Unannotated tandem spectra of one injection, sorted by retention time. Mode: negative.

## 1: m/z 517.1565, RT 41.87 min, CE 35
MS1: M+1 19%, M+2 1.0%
164.0117; 45
179.0886; 100
319.0959; 3
337.1649; 17
341.1301; 12
353.0937; 4
354.1443; 9
355.1567; 3
399.0781; 13
417.1131; 12
459.2014; 15
471.3741; 6
473.2319; 10
499.2036; 21

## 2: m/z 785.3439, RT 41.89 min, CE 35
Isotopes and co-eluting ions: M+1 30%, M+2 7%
285.0179; 9
327.0718; 8
439.2318; 6
564.1685; 14
609.0903; 25
659.3299; 6
661.4332; 11
662.3417; 18
677.1465; 8
697.7161; 5
699.1800; 7
737.1066; 7
741.2501; 100
767.1799; 36

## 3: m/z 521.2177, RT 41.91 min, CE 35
229.1103; 3
361.1806; 100
403.2574; 2
463.2993; 1
477.0621; 2
505.3378; 1

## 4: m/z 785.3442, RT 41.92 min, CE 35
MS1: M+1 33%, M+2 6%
327.0776; 8
564.5013; 6
601.2749; 7
609.1997; 13
623.3055; 13
637.3635; 7
662.1951; 11
695.3029; 5
698.1313; 7
699.3735; 12
723.5883; 5
725.2639; 9
741.3239; 100
767.2947; 21

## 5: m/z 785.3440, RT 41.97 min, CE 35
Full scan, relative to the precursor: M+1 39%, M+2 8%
285.2728; 1
357.0668; 1
370.9576; 1
447.0826; 2
588.0106; 2
591.1624; 3
609.1649; 6
662.2061; 7
695.3417; 1
711.0764; 1
713.5198; 2
737.1644; 4
741.3149; 100
767.2711; 7

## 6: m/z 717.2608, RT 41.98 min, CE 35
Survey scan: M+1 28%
378.3400; 33
417.2781; 34
532.3408; 23
540.4158; 38
541.5179; 26
555.2900; 58
580.2305; 24
627.3548; 38
653.6454; 26
657.4146; 28
671.1201; 28
673.2847; 82
698.4086; 96
699.4157; 100

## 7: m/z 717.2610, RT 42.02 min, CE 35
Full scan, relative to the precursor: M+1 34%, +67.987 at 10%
377.3177; 22
531.5035; 21
537.3129; 24
539.3174; 16
540.2813; 36
541.5234; 24
655.0923; 16
669.2391; 15
672.0291; 15
673.3096; 49
680.6992; 15
686.7206; 20
698.3640; 100
699.3791; 28

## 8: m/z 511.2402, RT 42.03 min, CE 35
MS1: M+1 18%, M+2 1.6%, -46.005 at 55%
284.9287; 3
329.9246; 1
335.3810; 2
347.2538; 2
348.3307; 3
349.2097; 3
391.3171; 2
449.1116; 3
465.2827; 100
467.1001; 7
483.3889; 1
491.3487; 2
492.4780; 16
493.2634; 12

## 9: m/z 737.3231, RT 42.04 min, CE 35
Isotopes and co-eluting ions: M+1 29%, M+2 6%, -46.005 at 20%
285.2842; 20
323.9490; 44
327.2045; 61
339.1690; 95
489.1817; 51
531.7215; 18
561.3731; 81
575.3153; 69
617.3738; 19
645.1607; 100
663.1977; 28
693.3818; 47
705.1036; 19
719.2027; 63

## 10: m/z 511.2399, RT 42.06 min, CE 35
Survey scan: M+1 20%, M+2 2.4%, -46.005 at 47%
331.3127; 6
349.3895; 4
361.4065; 3
379.3738; 5
409.1455; 4
424.4905; 5
425.1172; 5
449.3539; 5
451.3553; 6
463.9913; 3
465.2863; 100
467.2537; 28
492.4182; 7
493.2481; 44

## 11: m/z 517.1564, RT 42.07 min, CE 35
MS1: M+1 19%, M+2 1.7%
399.2765; 33
400.2742; 63
417.1807; 11
418.2524; 25
459.1659; 6
460.2810; 19
473.3112; 31
474.2135; 100
499.3936; 19
500.1877; 77

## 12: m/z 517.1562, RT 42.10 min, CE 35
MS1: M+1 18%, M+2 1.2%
399.2242; 36
400.2048; 59
417.2946; 15
418.2228; 20
459.1895; 6
460.2101; 14
473.1994; 37
474.1833; 100
499.3670; 24
500.1884; 66

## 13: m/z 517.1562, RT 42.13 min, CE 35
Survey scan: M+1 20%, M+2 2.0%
285.2111; 1
399.2344; 74
400.2563; 47
417.1912; 26
418.2836; 17
459.2130; 13
460.1936; 9
473.1644; 100
474.2919; 77
499.2177; 62
500.1607; 55

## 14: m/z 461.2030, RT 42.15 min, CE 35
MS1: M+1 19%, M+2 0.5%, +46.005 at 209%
148.8311; 16
160.9874; 8
191.0283; 14
220.8665; 3
233.1691; 12
235.1808; 10
293.1145; 100
299.0422; 3
311.1407; 6
329.1393; 40
367.1871; 51
415.1775; 9
417.3123; 6
443.3248; 3

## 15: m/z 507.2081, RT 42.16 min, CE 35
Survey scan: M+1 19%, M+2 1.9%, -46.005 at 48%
299.3521; 3
317.1959; 3
329.2076; 20
332.2203; 4
347.1902; 100
377.3344; 5
421.1920; 3
449.2929; 5
461.2420; 9
463.2568; 62
465.1547; 6
479.2526; 9
490.6851; 13
491.3074; 36

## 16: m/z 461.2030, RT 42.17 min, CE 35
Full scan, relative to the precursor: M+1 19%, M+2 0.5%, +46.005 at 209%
130.9389; 14
149.0183; 100
161.1488; 17
179.0957; 17
191.0378; 54
233.0847; 26
251.0279; 14
283.0934; 21
293.0583; 69
294.2301; 34
301.1346; 16
331.2902; 67
368.2300; 23
445.1703; 17

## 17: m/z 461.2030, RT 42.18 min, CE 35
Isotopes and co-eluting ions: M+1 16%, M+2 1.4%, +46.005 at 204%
148.9926; 100
160.9055; 24
178.9434; 22
190.9800; 59
220.7550; 18
233.1234; 26
283.0748; 20
293.0492; 88
294.1978; 57
301.2749; 19
330.1799; 18
331.2173; 44
368.0388; 23
416.2488; 18

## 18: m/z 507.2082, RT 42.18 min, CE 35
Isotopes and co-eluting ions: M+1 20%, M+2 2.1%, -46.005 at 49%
214.1281; 5
315.2867; 5
333.2587; 8
345.2307; 4
346.3500; 9
347.1946; 20
421.2486; 10
446.3873; 5
448.3686; 10
461.4757; 11
462.1692; 100
476.3315; 6
489.4512; 22
490.3144; 45

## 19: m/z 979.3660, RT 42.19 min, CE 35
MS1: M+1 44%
427.0607; 12
514.0949; 20
516.5403; 93
517.2462; 30
573.5338; 43
697.1594; 57
737.2214; 38
801.3349; 11
828.4360; 20
863.6948; 26
917.2688; 46
935.2004; 100
947.3921; 100
961.3046; 75

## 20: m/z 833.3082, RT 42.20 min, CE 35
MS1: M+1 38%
248.9709; 7
371.1670; 100
417.3831; 6
441.3329; 9
487.1049; 6
638.2789; 4
656.4310; 11
657.4264; 22
752.9769; 8
788.7927; 6
789.4128; 11
811.5345; 8
814.2162; 9
815.4456; 29

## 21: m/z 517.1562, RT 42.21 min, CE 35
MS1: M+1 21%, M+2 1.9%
381.1678; 1
399.1693; 69
417.1785; 22
459.1973; 6
473.1469; 100
499.2617; 61

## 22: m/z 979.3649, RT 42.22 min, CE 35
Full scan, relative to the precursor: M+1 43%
299.2282; 34
475.3892; 12
516.2307; 63
517.3697; 55
617.7286; 27
641.4271; 45
715.3614; 13
765.2877; 31
787.3994; 30
803.3561; 43
859.1291; 13
935.5076; 66
961.1445; 100
961.7733; 18

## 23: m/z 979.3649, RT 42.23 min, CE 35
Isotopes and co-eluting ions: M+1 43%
343.2966; 49
459.2698; 41
517.0284; 81
519.3033; 59
537.8259; 59
565.5002; 72
621.3004; 61
643.5710; 92
756.3928; 68
805.4476; 78
858.1141; 67
890.9489; 80
937.5208; 43
963.5447; 100

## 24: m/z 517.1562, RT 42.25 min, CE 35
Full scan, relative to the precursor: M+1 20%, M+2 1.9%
285.1678; 1
399.1066; 66
417.2568; 23
459.2695; 6
473.2196; 100
499.1856; 61

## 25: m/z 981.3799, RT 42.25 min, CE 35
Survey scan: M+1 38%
430.3463; 29
462.9675; 41
487.2347; 35
499.9704; 30
516.2734; 35
517.4106; 75
781.1195; 80
787.0504; 39
800.0651; 33
804.8198; 100
805.4872; 73
819.4460; 86
848.9757; 82
919.6847; 60

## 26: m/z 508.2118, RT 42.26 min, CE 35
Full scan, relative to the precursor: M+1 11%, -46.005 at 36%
273.2487; 3
336.0983; 3
344.0533; 4
345.3041; 7
346.3627; 8
347.2805; 12
379.4541; 8
420.9732; 7
448.4384; 21
462.1304; 100
464.2997; 4
472.0439; 9
488.1710; 6
490.1807; 51

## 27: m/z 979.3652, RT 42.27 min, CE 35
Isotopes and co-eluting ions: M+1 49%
427.1368; 23
516.1120; 45
517.0464; 48
605.0128; 22
641.4600; 27
801.3298; 44
817.2197; 42
826.7912; 27
847.2112; 43
917.3354; 43
935.4673; 100
943.6970; 31
960.8935; 23
961.6935; 73

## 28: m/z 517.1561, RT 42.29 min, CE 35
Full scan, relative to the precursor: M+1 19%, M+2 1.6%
285.1703; 2
399.0979; 73
417.2617; 22
459.3196; 5
473.1426; 100
499.2131; 62

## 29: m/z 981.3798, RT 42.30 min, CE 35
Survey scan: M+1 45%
392.9860; 9
447.1269; 9
516.3282; 49
519.2364; 19
579.2767; 27
805.2646; 100
819.3281; 13
831.4500; 22
849.5398; 18
885.5972; 17
901.1284; 11
921.4252; 22
937.3041; 13
963.3342; 73

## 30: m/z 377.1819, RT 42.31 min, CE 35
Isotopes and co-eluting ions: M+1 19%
118.8681; 9
153.1368; 3
185.0333; 9
192.9604; 4
197.0224; 24
215.1489; 100
289.1551; 7
304.1229; 4
311.1872; 5
331.1636; 16
333.2793; 6
344.8478; 4
347.2569; 12
359.2756; 87

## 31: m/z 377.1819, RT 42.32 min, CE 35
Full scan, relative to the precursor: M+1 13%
119.0766; 9
193.1734; 4
198.9640; 4
215.2235; 74
216.1714; 2
225.1675; 6
273.1293; 3
289.0593; 3
311.0442; 8
317.3468; 3
319.0292; 2
333.0725; 9
335.2684; 5
359.2379; 100

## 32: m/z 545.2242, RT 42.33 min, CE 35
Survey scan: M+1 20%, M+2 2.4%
175.1211; 3
193.0746; 100
235.1187; 28
337.0635; 77
355.0878; 24
356.2446; 2
399.1129; 4
400.2301; 2
417.1957; 5
418.3013; 3
419.3558; 2
499.1823; 2
501.3029; 3
526.3453; 2

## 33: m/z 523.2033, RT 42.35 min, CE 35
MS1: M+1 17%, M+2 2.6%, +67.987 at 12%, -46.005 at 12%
155.1395; 5
199.1118; 41
229.0870; 3
241.2336; 5
271.0732; 6
301.1616; 20
331.1850; 2
343.1309; 2
361.1320; 100
391.3134; 2
463.3707; 2
477.3325; 3
479.2444; 2
505.4150; 2

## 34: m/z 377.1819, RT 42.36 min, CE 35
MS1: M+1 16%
167.0056; 8
179.0369; 6
203.2552; 5
215.1232; 56
227.2681; 6
258.2103; 8
272.8835; 5
289.2075; 5
317.2133; 5
332.9804; 31
341.1694; 6
343.2473; 4
347.1248; 17
359.1943; 100

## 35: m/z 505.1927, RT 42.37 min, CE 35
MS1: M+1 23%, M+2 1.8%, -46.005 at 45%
194.0269; 7
237.1825; 8
301.0643; 11
307.2858; 11
325.3184; 20
343.0643; 31
373.1504; 9
390.2676; 10
445.2487; 10
459.2259; 100
461.2101; 10
486.5341; 6
487.3768; 65
490.2119; 37

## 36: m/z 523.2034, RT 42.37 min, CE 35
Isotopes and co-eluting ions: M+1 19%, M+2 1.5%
155.1762; 6
199.0724; 42
229.1439; 2
241.1364; 6
271.0863; 6
301.1550; 21
331.2939; 2
343.1151; 2
361.1290; 100
391.1471; 3
403.3051; 1
477.3555; 4
478.9669; 1
505.3193; 3

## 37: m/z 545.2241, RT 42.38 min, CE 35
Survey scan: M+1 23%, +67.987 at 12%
175.1838; 4
193.0371; 100
235.0723; 27
337.1393; 96
355.1596; 28
399.2888; 3
417.1919; 9
418.2283; 5
498.2587; 3
499.2802; 3
500.5551; 2
501.3704; 6
526.2725; 3
527.1365; 6

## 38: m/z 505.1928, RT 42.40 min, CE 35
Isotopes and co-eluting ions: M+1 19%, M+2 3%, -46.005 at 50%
459.2738; 100
487.2836; 3
490.0752; 3

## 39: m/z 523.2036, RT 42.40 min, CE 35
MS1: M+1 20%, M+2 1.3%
155.1692; 5
199.0656; 40
241.1397; 5
270.8757; 6
301.1408; 19
343.0627; 2
361.1487; 100
391.3822; 4
477.3862; 2
505.1801; 2

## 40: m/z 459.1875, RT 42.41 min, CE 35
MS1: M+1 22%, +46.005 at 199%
148.9509; 12
161.0054; 11
179.1048; 2
191.1056; 10
220.7592; 2
233.1304; 14
250.9449; 4
293.0173; 18
315.1332; 4
327.2083; 100
399.1745; 4
415.1939; 5
423.3206; 2
441.2372; 3

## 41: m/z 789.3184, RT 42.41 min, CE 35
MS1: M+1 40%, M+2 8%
301.1901; 10
433.0676; 9
519.0047; 10
591.4173; 11
613.4975; 21
625.4645; 10
627.3671; 100
673.3929; 11
703.1530; 10
711.5936; 9
729.7120; 12
745.3061; 31
770.5010; 13
771.2842; 67

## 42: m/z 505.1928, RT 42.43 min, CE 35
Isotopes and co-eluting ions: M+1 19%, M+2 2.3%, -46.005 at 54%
459.2220; 100
490.1385; 1

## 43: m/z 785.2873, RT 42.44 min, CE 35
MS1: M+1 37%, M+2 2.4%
231.0264; 9
267.0829; 13
283.9378; 11
285.1293; 10
564.2803; 22
572.9284; 10
606.2023; 8
609.4153; 52
623.3378; 9
662.1301; 54
724.2837; 10
737.4904; 20
740.9431; 23
767.2263; 100

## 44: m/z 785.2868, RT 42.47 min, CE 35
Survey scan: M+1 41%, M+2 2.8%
285.1026; 6
315.2475; 15
327.0850; 9
335.1409; 11
487.4796; 10
563.0753; 27
575.1016; 14
586.3275; 13
609.0768; 100
623.3461; 53
659.3746; 23
662.1647; 27
681.4974; 8
767.5173; 19

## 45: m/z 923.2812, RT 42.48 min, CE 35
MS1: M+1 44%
417.4246; 23
522.2960; 17
523.6815; 19
747.3227; 97
761.1119; 80
807.4208; 15
832.9830; 15
863.5344; 50
905.4409; 100

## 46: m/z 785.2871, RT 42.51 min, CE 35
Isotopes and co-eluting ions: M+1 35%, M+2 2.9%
419.2335; 10
473.4831; 10
520.3281; 15
604.1391; 40
609.4778; 18
623.3691; 11
624.2919; 8
697.6423; 13
723.3257; 8
725.5554; 19
737.4274; 22
767.2603; 100

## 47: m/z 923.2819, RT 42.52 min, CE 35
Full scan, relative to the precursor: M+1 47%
447.6661; 26
599.2878; 100
745.3412; 18
879.3654; 40
881.3640; 85

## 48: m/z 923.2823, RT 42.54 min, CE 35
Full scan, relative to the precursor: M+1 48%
403.2798; 42
539.4394; 31
555.1599; 50
579.3763; 100
581.0832; 29
597.0134; 63
837.0391; 29
904.8890; 31

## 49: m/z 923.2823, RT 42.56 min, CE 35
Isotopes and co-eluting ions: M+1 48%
399.0392; 20
405.3449; 19
582.2120; 27
599.1584; 22
629.4247; 45
630.3622; 17
743.5602; 52
746.5604; 18
762.0744; 100
766.4717; 22
862.4673; 32
880.5671; 54
894.6895; 21
906.2900; 96

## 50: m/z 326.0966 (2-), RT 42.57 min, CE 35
98.9214; 3
100.9878; 15
101.9651; 2
112.9996; 9
116.9631; 1
119.0104; 60
120.0896; 27
142.9870; 3
159.0242; 4
160.0070; 3
161.0547; 55
162.1258; 17
162.9534; 100
164.0888; 51

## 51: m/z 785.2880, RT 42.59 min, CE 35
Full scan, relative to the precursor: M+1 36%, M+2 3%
301.0519; 18
326.1649; 10
389.1255; 6
480.4724; 5
563.0790; 10
580.7370; 11
593.3305; 12
607.5041; 84
611.3338; 36
625.4223; 18
682.3091; 13
727.5464; 16
768.2637; 16
769.3408; 100

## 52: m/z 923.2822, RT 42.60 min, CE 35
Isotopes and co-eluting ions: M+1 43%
326.2858; 25
418.4528; 18
598.0196; 32
630.2443; 92
675.3393; 24
702.1760; 41
748.1685; 100
759.9477; 57
762.4298; 77
792.2720; 25
848.3950; 23
880.1506; 26
906.4190; 41
907.5552; 27

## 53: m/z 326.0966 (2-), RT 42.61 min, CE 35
99.0594; 2
100.9068; 12
112.9416; 9
113.9209; 2
118.9425; 54
120.0691; 12
125.0786; 2
128.9833; 2
142.9537; 4
159.0154; 7
161.0241; 53
162.1519; 11
163.0083; 100
164.0541; 24

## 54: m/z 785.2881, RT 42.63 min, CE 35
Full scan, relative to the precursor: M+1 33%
325.0776; 10
417.3928; 29
447.4053; 12
479.3073; 10
607.3710; 100
609.3820; 25
611.5721; 23
623.4717; 15
660.0811; 6
667.4871; 10
679.1709; 22
699.6907; 33
768.7562; 36
769.6503; 33

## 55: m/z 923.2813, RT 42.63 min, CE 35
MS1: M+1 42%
418.2529; 11
511.9179; 15
598.1559; 100
600.1012; 30
629.1068; 13
630.1368; 76
761.2432; 22
803.3530; 15
814.4425; 13
833.9962; 14
862.6284; 26
880.3422; 40
902.6812; 22
906.0522; 15

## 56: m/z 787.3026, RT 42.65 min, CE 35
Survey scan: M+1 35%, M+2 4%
311.2436; 29
417.0217; 36
566.1251; 34
593.5635; 59
597.1291; 22
607.2906; 24
610.8779; 100
611.6279; 29
625.1313; 25
635.5697; 24
697.4299; 37
699.6668; 28
707.3067; 30
769.2103; 75

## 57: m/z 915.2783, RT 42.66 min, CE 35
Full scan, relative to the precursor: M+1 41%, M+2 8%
557.2067; 16
709.1076; 15
739.4299; 78
781.3764; 22
783.6853; 100
853.3801; 61

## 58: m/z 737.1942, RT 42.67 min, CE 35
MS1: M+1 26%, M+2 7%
249.9243; 19
281.2077; 34
309.1042; 31
324.3689; 16
326.9426; 51
339.2200; 100
573.3755; 20
574.5652; 22
594.7593; 13
629.2410; 19
645.2648; 20
663.6731; 18
718.2138; 22
719.1723; 25

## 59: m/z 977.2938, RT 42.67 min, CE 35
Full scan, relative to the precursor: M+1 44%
457.1337; 24
459.4811; 33
465.3789; 18
466.5344; 15
531.0572; 14
545.2325; 37
580.0486; 34
649.8471; 16
651.1742; 19
801.4201; 55
841.2536; 15
895.4470; 100
947.2770; 68
959.2247; 63

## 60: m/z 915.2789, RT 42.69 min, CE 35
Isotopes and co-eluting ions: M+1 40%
481.0060; 16
589.2488; 100
595.2626; 17
739.2779; 55
753.4670; 41
768.2879; 13
786.3226; 19
795.6176; 16
829.4028; 16
871.2216; 39

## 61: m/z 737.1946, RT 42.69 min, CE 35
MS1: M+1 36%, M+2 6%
309.2652; 31
312.0742; 31
327.2627; 48
339.1453; 100
560.6584; 9
561.4283; 11
573.1605; 11
574.2584; 28
575.2980; 62
607.5535; 10
645.3354; 56
692.0887; 8
718.3902; 56
719.4409; 23

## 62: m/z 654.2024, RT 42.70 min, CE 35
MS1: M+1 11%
413.1088; 16
478.2753; 100
493.0445; 25
509.9396; 24
510.6046; 24
532.3677; 53
563.8962; 15
577.6253; 52
579.3729; 29
594.3942; 33
622.3689; 60
623.6266; 17
626.5515; 35
636.2147; 65

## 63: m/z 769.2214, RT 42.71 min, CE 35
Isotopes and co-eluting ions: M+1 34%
420.1649; 41
499.5306; 45
501.3710; 37
589.2953; 52
591.5460; 46
592.4503; 37
593.5433; 37
605.4095; 24
646.1906; 100
660.4819; 29
687.6260; 49
709.1777; 34
750.5591; 44
751.3669; 81

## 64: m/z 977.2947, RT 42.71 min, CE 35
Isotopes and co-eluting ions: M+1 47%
573.4965; 12
613.1203; 26
639.3749; 9
707.3517; 18
752.1513; 6
800.8608; 15
801.4879; 60
815.5531; 19
827.3584; 13
845.5938; 8
895.3964; 100
917.4189; 15
947.3578; 43
959.1769; 67

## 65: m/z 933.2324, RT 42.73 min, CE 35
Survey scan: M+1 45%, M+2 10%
337.0746; 90
432.2433; 45
528.9366; 90
571.4979; 40
595.5470; 26
606.2191; 98
695.0987; 41
727.0305; 29
747.4026; 59
755.6511; 100
757.5470; 54
855.4297; 67
871.1290; 28
914.9303; 59

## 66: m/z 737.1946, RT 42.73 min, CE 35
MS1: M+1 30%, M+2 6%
325.1054; 28
327.1162; 29
339.2928; 89
561.3950; 73
573.3140; 44
574.1259; 62
575.1124; 33
601.6195; 34
603.0454; 36
627.1599; 25
645.5695; 29
687.2271; 43
707.1353; 28
719.1132; 100

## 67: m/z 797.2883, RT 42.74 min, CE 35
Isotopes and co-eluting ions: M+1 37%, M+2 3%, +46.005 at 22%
267.9657; 35
269.1915; 39
282.9213; 21
311.0476; 37
338.0803; 12
340.9323; 26
429.1690; 11
490.4891; 13
621.3565; 100
635.0612; 17
675.8721; 13
737.3820; 16
764.1938; 14
779.1443; 23

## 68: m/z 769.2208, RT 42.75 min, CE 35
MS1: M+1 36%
263.0569; 32
269.1942; 34
312.0602; 47
396.2115; 40
457.2953; 40
544.9765; 26
546.3066; 31
565.1910; 58
593.3522; 55
603.3104; 41
709.3422; 44
725.5367; 52
732.3951; 57
751.4578; 100

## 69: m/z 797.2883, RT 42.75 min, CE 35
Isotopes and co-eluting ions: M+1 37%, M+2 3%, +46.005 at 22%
299.0128; 7
473.3035; 7
577.2896; 7
595.3138; 22
619.4365; 6
622.4396; 10
623.3947; 13
637.1917; 100
651.3953; 7
739.3943; 9
740.1639; 6
755.2786; 29
763.3373; 12
781.3574; 16

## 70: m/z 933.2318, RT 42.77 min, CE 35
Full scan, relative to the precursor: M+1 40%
569.3089; 8
613.0634; 12
631.1661; 8
681.0781; 8
771.0912; 9
789.6279; 27
828.2156; 8
857.7568; 14
870.8118; 8
915.4091; 100

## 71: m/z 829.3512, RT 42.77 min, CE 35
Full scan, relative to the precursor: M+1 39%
299.1428; 19
325.1414; 54
455.5182; 16
473.4112; 37
503.1015; 24
585.2115; 22
631.5339; 17
649.2471; 85
653.4058; 100
667.3010; 54
742.8693; 14
768.8953; 19
785.3750; 46
811.3077; 68

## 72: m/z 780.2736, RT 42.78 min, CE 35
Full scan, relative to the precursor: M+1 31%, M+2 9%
279.2465; 25
325.3054; 25
562.7631; 24
565.4821; 20
604.4225; 74
618.4468; 24
673.6652; 18
688.5024; 19
690.3900; 37
693.6154; 19
718.5007; 29
734.5004; 29
761.5933; 25
762.4921; 100

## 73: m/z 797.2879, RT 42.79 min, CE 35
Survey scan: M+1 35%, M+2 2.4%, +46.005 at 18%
268.0987; 19
269.1055; 40
283.1878; 43
292.7942; 20
309.1800; 16
493.4177; 19
575.4586; 22
599.1504; 25
621.5416; 100
675.3342; 35
707.4285; 46
737.4083; 39
753.1547; 25
779.6019; 20

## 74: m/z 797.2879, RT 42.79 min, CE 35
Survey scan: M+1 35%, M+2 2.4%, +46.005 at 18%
299.2564; 9
325.2256; 9
356.0766; 7
564.7690; 9
595.2103; 24
622.9391; 42
623.6146; 15
637.2451; 96
673.9963; 9
737.2713; 11
755.3129; 100
763.2803; 14
780.6324; 14
781.4560; 50

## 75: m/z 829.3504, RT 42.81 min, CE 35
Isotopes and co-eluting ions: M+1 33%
298.9820; 39
325.2479; 100
473.3071; 26
502.2545; 15
503.4514; 18
649.5160; 42
653.4751; 92
667.3569; 32
721.2110; 24
739.4191; 24
785.2416; 35
792.6075; 20
810.1470; 44
811.4100; 75

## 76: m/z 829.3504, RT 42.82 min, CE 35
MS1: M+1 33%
284.3439; 32
474.3737; 22
504.0450; 30
576.4175; 33
598.1862; 18
606.2195; 20
650.5486; 74
654.4650; 100
668.3339; 62
696.5181; 31
739.7846; 25
748.4523; 36
770.5936; 22
812.0974; 100

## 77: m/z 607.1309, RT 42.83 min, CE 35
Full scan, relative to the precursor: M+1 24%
269.1035; 100

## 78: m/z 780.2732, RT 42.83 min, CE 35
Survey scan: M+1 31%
417.3739; 21
432.3975; 19
482.0469; 22
552.5372; 16
564.3931; 15
604.1364; 100
672.2599; 24
690.0457; 22
708.1472; 19
718.2424; 25
720.3951; 60
736.6819; 55
744.2283; 47
762.2530; 58

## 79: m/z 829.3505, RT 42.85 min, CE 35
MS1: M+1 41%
299.2572; 22
300.1965; 27
313.1494; 19
325.1769; 100
341.1027; 10
503.3025; 17
649.3591; 21
652.5560; 10
653.3747; 39
667.3193; 23
784.7228; 20
810.5434; 15
811.3254; 34
819.9645; 10

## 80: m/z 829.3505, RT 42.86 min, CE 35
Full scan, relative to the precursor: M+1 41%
299.0564; 16
473.2958; 13
492.3515; 12
640.3073; 20
650.4121; 17
654.3910; 25
668.2570; 36
682.1440; 20
686.3613; 15
696.2571; 16
709.3958; 23
768.3486; 14
770.3792; 13
812.3586; 100

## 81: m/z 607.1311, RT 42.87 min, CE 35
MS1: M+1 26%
269.0792; 100
337.2280; 2
589.3681; 1

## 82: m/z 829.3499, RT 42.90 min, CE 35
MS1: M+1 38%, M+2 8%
297.2241; 56
299.2285; 74
300.2996; 59
339.1929; 39
426.3666; 41
606.6091; 42
607.3609; 54
624.4011; 49
636.6429; 42
650.2211; 38
654.4758; 100
700.3077; 55
765.8704; 100
812.3286; 71

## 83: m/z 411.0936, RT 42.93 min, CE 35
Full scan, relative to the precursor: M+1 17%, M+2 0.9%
174.8061; 8
243.1870; 7
367.1716; 100
375.2581; 10
384.3490; 6
394.9662; 11

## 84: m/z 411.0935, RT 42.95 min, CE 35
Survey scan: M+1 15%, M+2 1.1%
136.1765; 11
189.2181; 10
207.1644; 7
230.1205; 5
241.1889; 9
249.2012; 8
367.0803; 100
374.3990; 7
382.2357; 7

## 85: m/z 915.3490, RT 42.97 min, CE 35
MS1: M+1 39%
520.3458; 11
587.2025; 7
591.6094; 11
611.1473; 10
737.2000; 8
738.4662; 27
739.4787; 100
748.3851; 8
753.5190; 20
799.4921; 18
853.2109; 13
855.6220; 13
878.9150; 9
897.0523; 58

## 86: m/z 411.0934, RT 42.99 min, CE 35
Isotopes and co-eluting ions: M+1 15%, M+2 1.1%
119.1335; 9
206.8435; 10
240.9611; 5
243.2099; 4
268.9277; 5
273.0941; 4
351.2679; 9
355.7209; 5
367.2193; 100
396.2584; 8

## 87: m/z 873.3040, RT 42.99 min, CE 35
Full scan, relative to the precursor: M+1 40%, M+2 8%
535.7391; 15
538.4846; 16
625.1880; 14
651.2865; 12
695.8342; 13
697.5737; 19
711.3091; 100
784.5749; 17
811.1908; 13
812.6921; 20
828.6224; 61
829.4884; 21
837.1815; 23
854.3302; 47

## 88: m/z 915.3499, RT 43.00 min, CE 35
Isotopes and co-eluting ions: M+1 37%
397.0302; 10
399.1626; 15
503.1061; 10
573.4714; 27
598.0070; 10
736.9291; 15
737.5486; 10
739.4310; 100
753.5379; 9
855.3693; 8
871.1370; 22
879.3902; 8
886.8980; 13
897.2495; 45

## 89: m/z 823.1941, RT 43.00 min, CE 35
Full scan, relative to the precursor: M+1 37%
367.1428; 100
410.9417; 88
629.2389; 17
630.2861; 16
646.4652; 57
705.1138; 13
725.3726; 83
761.4315; 12
777.2915; 14
778.7003; 17
779.3267; 52
787.3713; 12
804.4401; 25
805.3966; 35

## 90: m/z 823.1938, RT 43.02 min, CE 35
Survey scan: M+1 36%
367.0950; 60
410.8196; 100
417.2384; 12
630.3038; 10
660.4955; 5
715.4606; 6
725.2682; 75
733.4155; 8
737.5680; 8
761.1539; 6
779.2082; 44
792.1631; 6
804.2348; 17
805.2963; 31

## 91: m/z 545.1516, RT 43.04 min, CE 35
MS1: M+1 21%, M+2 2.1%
175.0276; 21
192.9489; 42
235.0927; 20
269.0317; 17
335.1985; 14
337.1843; 42
355.2201; 17
373.1203; 19
399.1346; 40
417.2025; 52
485.2216; 56
501.2706; 35
503.2265; 41
527.1586; 100

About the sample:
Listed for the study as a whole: Petroselinum crispum, blank sample
Acquired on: LTQ-FT (Thermo Fisher Scientific)
Sample: cultivar: Paramount; organism: Petroselinum crispum; tissue: shoot; treatment: greenhouse grown, 34S labeled
Title: LC-MS analysis of parsley
Repository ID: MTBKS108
